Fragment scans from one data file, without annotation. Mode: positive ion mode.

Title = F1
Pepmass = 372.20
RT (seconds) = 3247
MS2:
372.200		100
318.113		4
